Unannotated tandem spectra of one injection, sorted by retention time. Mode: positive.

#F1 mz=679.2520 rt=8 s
365.137	100
337.105	59
366.140	25
338.108	10
367.143	3
391.091	2
365.058	2

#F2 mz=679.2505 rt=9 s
365.136	100
337.105	55
366.140	22
338.110	8
622.029	3
485.071	3
337.012	2
367.146	2
391.089	2

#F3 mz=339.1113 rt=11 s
337.106	100
105.033	27
163.076	26
149.011	9
131.001	6
178.999	5
212.982	5
160.990	5
95.050	4

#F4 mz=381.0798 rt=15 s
203.053	100
381.082	33
205.067	11
200.044	10
204.055	6
191.039	5
201.052	5
161.030	3
155.028	3
143.019	2

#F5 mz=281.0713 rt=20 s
216.124	100
244.119	37
198.113	31
150.090	25
262.130	22
161.070	21
196.097	20
217.128	13
97.027	13
121.065	13

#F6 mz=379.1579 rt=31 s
379.158	100
217.105	24
120.079	15
216.124	11
166.087	7
149.058	5
167.088	4
198.113	3
331.215	3
341.169	3

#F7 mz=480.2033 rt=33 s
120.081	100
166.087	95
121.083	11
167.089	11
149.059	9
337.105	7
131.050	6
233.079	3
168.071	2
230.138	2

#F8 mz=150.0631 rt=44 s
105.036	100
95.049	38
77.038	24
106.039	7
96.053	3

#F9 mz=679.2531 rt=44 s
365.136	100
337.106	49
366.141	23
338.107	11
367.144	3
391.087	2
243.103	2
622.024	2
365.028	2

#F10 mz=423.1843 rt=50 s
423.184	100
261.132	18
262.135	2
180.991	1

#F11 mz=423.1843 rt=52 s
423.184	100
261.131	17
262.136	2
180.991	1
331.218	1
152.994	1

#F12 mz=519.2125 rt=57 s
188.071	100
205.098	22
146.060	14
189.074	12
230.139	10
337.106	7
277.191	5
212.129	4
206.099	4
307.202	3

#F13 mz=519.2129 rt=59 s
188.071	100
205.097	21
146.061	13
189.074	13
230.138	11
337.107	9
277.192	7
194.117	5
212.127	4
159.091	4

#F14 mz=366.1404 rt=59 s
188.071	100
146.059	41
205.101	16
189.072	13
183.099	12
159.094	11
366.139	9
144.080	7
207.061	6
147.062	5

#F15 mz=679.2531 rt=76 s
365.137	100
337.105	59
366.139	25
338.107	14
367.144	3
339.109	2
391.089	2
163.076	2

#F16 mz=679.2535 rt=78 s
365.137	100
337.104	49
366.140	28
338.109	12
367.141	3
365.080	2

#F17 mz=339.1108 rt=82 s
337.105	100
105.034	20
163.074	14
215.028	6
337.053	5
130.997	5

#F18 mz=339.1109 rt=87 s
337.105	100
105.034	25
163.077	16
167.023	5
151.008	5
209.036	5

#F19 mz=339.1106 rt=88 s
337.105	100
105.034	31
163.077	17
215.025	6
149.013	5

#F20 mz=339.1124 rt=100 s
337.105	100
105.034	19
163.075	11
110.072	8
120.080	7
156.077	6
151.009	6
149.061	5
331.220	5
128.108	5

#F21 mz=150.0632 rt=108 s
105.035	100
95.049	37
77.039	24
78.043	5
106.038	4

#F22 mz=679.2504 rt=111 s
365.136	100
337.106	61
366.142	26
338.109	11
367.142	5
365.083	3
339.106	3

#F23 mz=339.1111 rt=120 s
337.105	100
105.033	24
163.076	14
215.024	6
339.112	5
105.013	4

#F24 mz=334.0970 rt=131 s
149.060	100
105.033	28
150.063	11
215.023	3
106.037	2
197.015	2
151.063	1
95.048	1

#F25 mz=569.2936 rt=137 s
323.196	100
324.200	21
371.217	11
164.107	11
353.209	11
196.131	8
389.229	8
210.114	7
277.189	6
245.187	6

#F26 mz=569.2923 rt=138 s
323.197	100
324.200	18
164.107	12
196.133	11
371.218	10
353.208	9
389.227	8
277.191	7
230.140	6
245.186	6

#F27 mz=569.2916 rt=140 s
323.197	100
324.201	21
196.133	14
164.107	14
353.207	13
371.219	13
245.187	9
389.229	8
210.112	7
230.138	6

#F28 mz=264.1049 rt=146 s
183.078	100
161.065	57
251.080	22
139.052	21
207.053	19
163.028	14
148.056	12
233.071	12
181.038	11
126.045	9

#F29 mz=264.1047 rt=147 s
183.078	100
161.065	62
251.082	26
207.054	23
148.058	19
181.038	18
139.051	18
233.069	18
120.081	15
163.028	14

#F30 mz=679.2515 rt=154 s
365.136	100
337.105	66
366.139	23
338.107	12
367.143	7
622.030	3
339.111	2
243.097	2
391.088	2

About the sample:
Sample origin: Homo sapiens
Acquired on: maXis
Preparation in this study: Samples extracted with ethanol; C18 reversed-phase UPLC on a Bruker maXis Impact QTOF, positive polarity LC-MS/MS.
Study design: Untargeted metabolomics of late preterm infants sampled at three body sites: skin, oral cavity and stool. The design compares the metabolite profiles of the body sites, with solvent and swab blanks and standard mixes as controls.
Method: C18 RP-UPLC maXis Impact positive mode
Clinical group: healthy late preterm infant
Material: feces
